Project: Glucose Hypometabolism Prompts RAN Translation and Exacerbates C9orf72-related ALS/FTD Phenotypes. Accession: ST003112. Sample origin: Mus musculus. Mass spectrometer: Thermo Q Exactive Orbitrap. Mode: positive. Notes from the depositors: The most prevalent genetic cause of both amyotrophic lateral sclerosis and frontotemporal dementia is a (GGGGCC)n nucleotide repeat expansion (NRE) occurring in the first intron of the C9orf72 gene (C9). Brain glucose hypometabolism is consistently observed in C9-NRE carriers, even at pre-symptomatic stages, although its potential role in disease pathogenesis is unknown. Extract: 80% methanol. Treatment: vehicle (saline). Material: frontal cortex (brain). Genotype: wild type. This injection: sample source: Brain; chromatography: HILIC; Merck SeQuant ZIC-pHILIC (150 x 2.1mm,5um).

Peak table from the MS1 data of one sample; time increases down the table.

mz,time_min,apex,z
158.030,5.70,7.0e4,-
254.174,5.70,5.8e4,-
122.060,5.70,4.0e4,-
438.072,5.70,2.9e4,-
203.139,5.70,2.6e4,-
143.126,5.70,2.1e4,-
114.074,5.72,9.9e4,-
87.044,5.72,7.3e4,-
176.037,5.72,4.2e4,-
279.130,5.72,3.5e4,-
218.051,5.72,2.8e4,-
106.050,5.72,2.6e4,-
213.159,5.72,2.6e4,-
154.020,5.72,2.1e4,-
178.122,5.75,3.0e5,1
170.096,5.75,2.4e5,1
130.122,5.75,2.4e5,1
148.042,5.75,1.1e5,-
129.102,5.75,6.2e4,-
147.114,5.75,5.1e4,-
262.981,5.75,3.4e4,-
157.170,5.75,2.5e4,-
189.138,5.75,2.5e4,-
166.072,5.77,1.5e5,-
114.056,5.77,6.3e4,-
114.075,5.77,5.9e4,-
153.077,5.77,2.5e4,-
118.065,5.77,2.4e4,-
74.096,5.79,3.5e5,-
138.055,5.79,1.4e5,-
161.070,5.79,2.8e4,-
214.144,5.79,2.7e4,-
130.122,5.81,2.9e5,1
294.144,5.81,2.6e4,-
132.055,5.81,2.2e4,-
150.091,5.83,3.3e5,-
208.096,5.83,6.7e4,-
163.123,5.83,6.4e4,-
206.991,5.83,5.2e4,-
322.909,5.83,4.2e4,-
94.065,5.83,2.8e4,-
284.170,5.83,2.6e4,-
159.099,5.83,2.3e4,-
219.174,5.83,2.3e4,-
97.039,5.85,3.3e4,-
188.106,5.85,2.6e4,-
185.021,5.85,2.5e4,-
173.078,5.85,2.5e4,-
159.091,5.85,2.4e4,-
106.971,5.85,2.4e4,-
159.065,5.85,2.2e4,-
366.151,5.88,7.8e4,-
311.021,5.88,4.8e4,-
193.143,5.88,3.5e4,-
219.136,5.88,3.5e4,-
175.111,5.88,2.5e4,-
198.112,5.88,2.2e4,-
325.153,5.90,8.3e4,-
146.154,5.90,6.8e4,-
323.137,5.90,4.6e4,-
137.070,5.90,4.4e4,-
311.145,5.90,3.9e4,-
153.138,5.90,3.7e4,-
111.091,5.90,2.5e4,-
351.040,5.90,2.1e4,-
146.980,5.92,1.8e5,-
134.081,5.92,1.2e5,-
270.108,5.92,8.6e4,-
126.091,5.92,7.0e4,-
268.118,5.92,6.9e4,-
186.148,5.92,4.2e4,-
477.175,5.92,4.1e4,-
325.016,5.92,3.9e4,-
190.180,5.92,3.4e4,-
226.081,5.92,3.4e4,-
290.268,5.92,2.6e4,-
168.101,5.92,2.2e4,-
289.040,5.94,2.9e5,1
479.190,5.94,1.5e5,1
210.079,5.94,7.9e4,-
275.074,5.94,5.3e4,-
305.013,5.94,5.0e4,-
371.031,5.94,4.4e4,-
555.090,5.94,4.3e4,-
349.060,5.94,4.3e4,-
204.122,5.94,2.8e4,-
470.990,5.94,2.7e4,-
183.112,5.94,2.5e4,-
250.050,5.96,2.2e5,-
216.170,5.96,2.0e5,-
148.096,5.96,1.8e5,-
196.108,5.96,1.7e5,-
190.107,5.96,7.1e4,-
90.091,5.96,7.0e4,-
533.109,5.96,6.3e4,-
268.088,5.96,6.0e4,-
232.061,5.96,4.9e4,-
126.066,5.96,4.6e4,-
384.070,5.96,4.6e4,-
239.138,5.96,4.2e4,-
